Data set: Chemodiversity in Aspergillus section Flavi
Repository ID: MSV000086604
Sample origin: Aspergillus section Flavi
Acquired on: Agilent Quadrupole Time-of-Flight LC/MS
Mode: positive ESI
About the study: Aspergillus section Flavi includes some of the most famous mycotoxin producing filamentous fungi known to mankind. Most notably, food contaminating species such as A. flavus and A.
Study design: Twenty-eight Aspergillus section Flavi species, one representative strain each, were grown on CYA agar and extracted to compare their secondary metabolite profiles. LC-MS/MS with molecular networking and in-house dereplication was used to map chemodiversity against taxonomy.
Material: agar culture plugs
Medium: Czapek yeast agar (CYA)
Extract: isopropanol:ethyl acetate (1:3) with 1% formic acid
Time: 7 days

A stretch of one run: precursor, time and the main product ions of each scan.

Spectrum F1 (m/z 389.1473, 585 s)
- Strong (over 15%): 43.017 93.031 228.136 276.098 389.144
- Weak (up to 15%): 276.142

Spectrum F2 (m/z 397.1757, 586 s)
- Strong (over 15%): 70.065 98.060 125.023 140.070 182.081 182.095 184.076
- Weak (up to 15%): 43.054 67.018 83.049 129.070 136.077 164.070 196.075 210.091 253.097 277.135 323.141

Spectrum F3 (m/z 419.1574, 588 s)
- Strong (over 15%): 162.016 184.076 202.048 203.055 204.063 207.066 302.078 388.138
- Weak (up to 15%): 135.005 160.037 169.053 188.105 190.045 197.084 198.089 226.120 344.116 387.133

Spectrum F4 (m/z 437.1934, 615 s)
- Strong (over 15%): 95.085 182.097 183.099 184.074 227.115 303.118 354.950 437.195
- Weak (up to 15%): 293.188

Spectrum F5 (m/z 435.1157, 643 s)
- Strong (over 15%): 184.076 185.045 200.069 242.081 385.118
- Weak (up to 15%): 141.067 185.114 185.852 196.111 198.084 385.158

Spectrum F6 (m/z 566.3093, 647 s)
- Strong (over 15%): 140.068 161.058 186.089 253.123 262.142 283.153 299.186 339.163 372.195 430.235 440.221 443.212 458.233 476.245 501.246 508.269 516.275 517.271

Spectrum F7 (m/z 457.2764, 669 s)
- Strong (over 15%): 57.033 67.054 76.998 127.076 137.098 147.177 233.138 236.106 264.070 320.223 369.222 453.249 457.275
- Weak (up to 15%): 285.097 453.298

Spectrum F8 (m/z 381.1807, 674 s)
- Strong (over 15%): 93.069 125.117 131.085 132.082 140.071 160.076 162.091 164.069 174.090 184.076 186.089 200.106 201.052 220.072 222.091 242.154 307.147
- Weak (up to 15%): 279.754

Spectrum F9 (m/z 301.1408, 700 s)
- Strong (over 15%): 301.142 301.210
- Weak (up to 15%): 301.398 301.466 301.591 301.614

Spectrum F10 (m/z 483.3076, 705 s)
- Strong (over 15%): 347.147 379.261 421.310 423.285 451.279
- Weak (up to 15%): 121.045 221.973 329.670 342.299 347.213 351.179 379.303 379.347 417.846 421.392 450.794 451.323

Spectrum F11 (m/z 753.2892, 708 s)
- Strong (over 15%): 387.131 753.290
- Weak (up to 15%): 388.140 389.146 713.216

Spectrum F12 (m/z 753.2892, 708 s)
- Strong (over 15%): 387.131 388.140 389.148
- Weak (up to 15%): 190.047 204.062 205.071

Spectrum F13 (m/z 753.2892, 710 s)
- Strong (over 15%): 387.132 753.290
- Weak (up to 15%): 388.139 389.147

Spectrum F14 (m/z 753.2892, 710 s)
- Strong (over 15%): 387.132 388.140 389.147 753.289

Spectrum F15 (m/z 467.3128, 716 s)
- Strong (over 15%): 467.313
- Weak (up to 15%): 96.080 171.079 171.103 185.000 197.909 199.098 201.091 205.892 212.031 226.047 281.775 365.126 449.306 450.780

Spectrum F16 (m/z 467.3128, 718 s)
- Strong (over 15%): 467.312
- Weak (up to 15%): 310.056 327.152 449.306 450.113 465.081

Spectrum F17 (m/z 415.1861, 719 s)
- Strong (over 15%): 140.070 184.076
- Weak (up to 15%): 70.065 83.048 98.059 125.025 136.073 156.079 168.083 169.052 182.081 183.072 201.076 210.092 277.134

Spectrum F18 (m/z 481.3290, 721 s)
- Strong (over 15%): 463.286 481.325

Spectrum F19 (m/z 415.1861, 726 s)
- Strong (over 15%): 125.024 140.070 182.080 184.075
- Weak (up to 15%): 70.065 98.059 141.056 156.058 156.080 169.051 181.088 183.066 198.090 210.089 211.097 215.092 216.101 226.123

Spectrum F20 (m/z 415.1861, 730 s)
- Strong (over 15%): 140.069 182.081 184.075
- Weak (up to 15%): 67.017 98.023 98.059 125.023 129.069 136.075 156.079 157.088 169.051 169.100 182.094 201.079 215.093 216.101 226.121

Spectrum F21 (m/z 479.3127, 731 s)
- Strong (over 15%): 67.054 140.064 142.945 479.314
- Weak (up to 15%): 142.962 476.899

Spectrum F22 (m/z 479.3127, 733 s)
- Strong (over 15%): 164.074 479.313
- Weak (up to 15%): 82.071 89.060 174.089 423.246

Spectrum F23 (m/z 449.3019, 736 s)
- Strong (over 15%): 55.015 171.078 200.079 297.185 309.145 324.174 449.305
- Weak (up to 15%): 112.055 200.110 297.271

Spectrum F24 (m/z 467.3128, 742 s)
- Strong (over 15%): 407.252 467.314
- Weak (up to 15%): 161.030 161.132 407.292 465.191

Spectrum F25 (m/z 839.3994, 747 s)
- Strong (over 15%): 388.139 389.147
- Weak (up to 15%): 390.150 431.195

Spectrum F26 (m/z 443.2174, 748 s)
- Strong (over 15%): 182.081 184.075 365.150 383.161
- Weak (up to 15%): 337.154 347.139 425.207

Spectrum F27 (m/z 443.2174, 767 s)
- Strong (over 15%): 140.069 182.080 184.075
- Weak (up to 15%): 67.018 98.059 109.094 157.090 158.094 164.071 169.052 169.088 196.111 208.111 212.129 243.126 254.119 260.110 290.103

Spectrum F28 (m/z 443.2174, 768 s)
- Strong (over 15%): 140.070 182.080 184.076
- Weak (up to 15%): 43.016 55.053 97.030 98.059 125.024 169.052 185.083 196.110 198.092 199.133 202.806 253.107 322.133 337.154 347.137

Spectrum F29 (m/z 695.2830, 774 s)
- Strong (over 15%): 347.136 677.275 695.284
- Weak (up to 15%): 168.083 300.100 325.212 328.079 488.192 489.202 490.206 514.209 532.258 554.239 575.497 583.266 634.247 659.263 678.265

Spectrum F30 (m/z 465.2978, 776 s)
- Strong (over 15%): 112.989 203.051 205.070 297.142 329.177 447.286 465.296
- Weak (up to 15%): 201.130 447.811 450.186

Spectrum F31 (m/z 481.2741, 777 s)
- Strong (over 15%): 481.270
- Weak (up to 15%): 135.006 140.065 320.325 355.220 453.301 463.199 478.305

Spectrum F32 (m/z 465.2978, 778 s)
- Strong (over 15%): 83.084 152.949 184.076 314.980 465.296

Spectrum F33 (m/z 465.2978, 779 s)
- Strong (over 15%): 57.070 62.981 148.011 190.999 204.060 235.879 345.123 388.134 405.139 447.284
- Weak (up to 15%): 191.028 198.030 345.190 345.210 405.242

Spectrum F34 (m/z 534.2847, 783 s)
- Strong (over 15%): 410.212 428.221 468.252 486.264
- Weak (up to 15%): 133.099 157.087 176.082 184.076 186.127 197.095 199.098 212.109 214.123 359.150 382.217 443.242 486.358 501.289

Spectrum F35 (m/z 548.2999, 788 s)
- Strong (over 15%): 244.133 412.228 425.198 440.222 458.233 490.259
- Weak (up to 15%): 147.044 176.106 202.122 225.089 230.119 355.224 371.152 412.189 430.238 459.235 472.247 498.265

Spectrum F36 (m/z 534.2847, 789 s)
- Strong (over 15%): 188.107 198.091 241.121 486.263
- Weak (up to 15%): 160.111 195.116 214.122 225.091 226.097 227.104 228.137 362.177 382.215 410.211 426.207 428.223 440.220 468.253

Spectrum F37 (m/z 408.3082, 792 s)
- Strong (over 15%): 81.018 178.120 221.175 250.177 266.172 362.302
- Weak (up to 15%): 94.026 108.042 122.058 136.073 164.105 206.152 220.165 222.183 248.161 249.170 406.292 408.308

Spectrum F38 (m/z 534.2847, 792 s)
- Strong (over 15%): 188.107 198.090 214.122 241.123 410.209 428.221 468.253 486.268
- Weak (up to 15%): 145.089 159.081 163.076 185.097 209.099 215.106 226.099 253.160 400.187 430.236

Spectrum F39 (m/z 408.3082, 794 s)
- Strong (over 15%): 81.017 221.175 250.178 266.170
- Weak (up to 15%): 136.073 150.088 151.094 193.145 205.144 206.149 220.164 221.216 222.183 324.203 362.301 390.159 406.291 408.304

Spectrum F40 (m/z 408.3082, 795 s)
- Strong (over 15%): 81.018 164.105 250.179 266.172
- Weak (up to 15%): 94.026 123.065 136.074 150.089 179.117 186.220 192.133 248.160 265.193

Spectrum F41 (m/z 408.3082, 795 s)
- Strong (over 15%): 81.018 94.026 122.058 273.873 304.171
- Weak (up to 15%): 122.119 236.201

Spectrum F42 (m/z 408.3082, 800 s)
- Strong (over 15%): 81.018 112.083
- Weak (up to 15%): 43.053 69.067 81.107 94.026 94.046 98.959 136.071 164.105 178.119

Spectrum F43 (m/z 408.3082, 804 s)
- Strong (over 15%): 81.018 192.136 221.176 250.177
- Weak (up to 15%): 94.026 109.048 136.072 150.087 178.119 179.125 206.150 220.167 266.173 294.166 362.301 367.164 390.145 391.299

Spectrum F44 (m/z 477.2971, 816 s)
- Strong (over 15%): 175.075 378.400 477.294
- Weak (up to 15%): 383.761 474.579

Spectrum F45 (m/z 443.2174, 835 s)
- Strong (over 15%): 182.081 184.075 365.150 383.160
- Weak (up to 15%): 119.048 238.902 277.132 287.191 314.012 337.153 425.107

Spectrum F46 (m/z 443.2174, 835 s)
- Strong (over 15%): 140.072 182.081 184.076
- Weak (up to 15%): 70.064 118.064 136.074 157.090 158.094 164.066 183.065 184.117 196.109 200.145 236.102 252.100 253.128 278.116 296.112

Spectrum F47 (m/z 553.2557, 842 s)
- Strong (over 15%): 419.183 553.258
- Weak (up to 15%): 40.999 59.060 108.873 157.060 335.145 447.201 516.108 549.193

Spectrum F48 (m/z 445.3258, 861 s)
- Strong (over 15%): 62.981 102.975 120.986 342.256
- Weak (up to 15%): 63.011 124.151 445.323

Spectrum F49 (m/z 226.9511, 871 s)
- Strong (over 15%): 55.018 90.976
- Weak (up to 15%): 55.072

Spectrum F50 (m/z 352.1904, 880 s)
- Strong (over 15%): 90.976 170.059 212.069 216.065 230.080 242.079 352.188
- Weak (up to 15%): 98.989 149.019 240.062 256.094

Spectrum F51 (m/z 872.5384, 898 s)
- Strong (over 15%): 872.540
- Weak (up to 15%): 568.347 621.485 745.489 804.551 804.941 805.315 805.561 805.834 805.873 867.179

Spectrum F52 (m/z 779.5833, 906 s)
- Strong (over 15%): 779.585
- Weak (up to 15%): 86.095 146.980 189.878 335.049 510.160 575.495 597.482 721.477 774.759 774.940 775.140 775.760 776.260

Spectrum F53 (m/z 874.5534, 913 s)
- Strong (over 15%): 806.567 874.554
- Weak (up to 15%): 86.095 747.493 806.678 807.568

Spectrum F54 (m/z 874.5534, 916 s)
- Strong (over 15%): 86.096 146.981 623.503 747.496 806.568
- Weak (up to 15%): 125.132 265.252 524.316 601.518 624.037 624.504 748.494 807.572

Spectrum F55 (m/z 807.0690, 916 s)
- Strong (over 15%): 86.096 146.982 601.519 623.501 624.504 747.493
- Weak (up to 15%): 67.053 95.086 109.100 135.116 265.252 602.521 748.497

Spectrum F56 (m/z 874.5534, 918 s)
- Strong (over 15%): 146.980 623.501 747.492 806.567
- Weak (up to 15%): 86.096 163.013 504.342 524.307 601.521 624.502 646.418 745.472 747.303 747.589 748.499 748.874 752.202 807.571

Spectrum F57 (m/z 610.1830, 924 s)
- Strong (over 15%): 281.050 355.069
- Weak (up to 15%): 73.046 87.044 147.064 221.083 266.997 326.966 356.241 371.100 400.983 610.183

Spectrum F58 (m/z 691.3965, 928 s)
- Strong (over 15%): 101.954 173.032 244.116 691.393
- Weak (up to 15%): 202.244 253.755 253.774 475.052 688.025

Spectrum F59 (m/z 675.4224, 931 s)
- Strong (over 15%): 675.423
- Weak (up to 15%): 97.062 395.308 517.380 545.788 577.525 641.685 641.754 641.817 641.874 671.315

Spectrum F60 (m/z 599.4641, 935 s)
- Strong (over 15%): 228.031 599.465
- Weak (up to 15%): 385.361 503.375
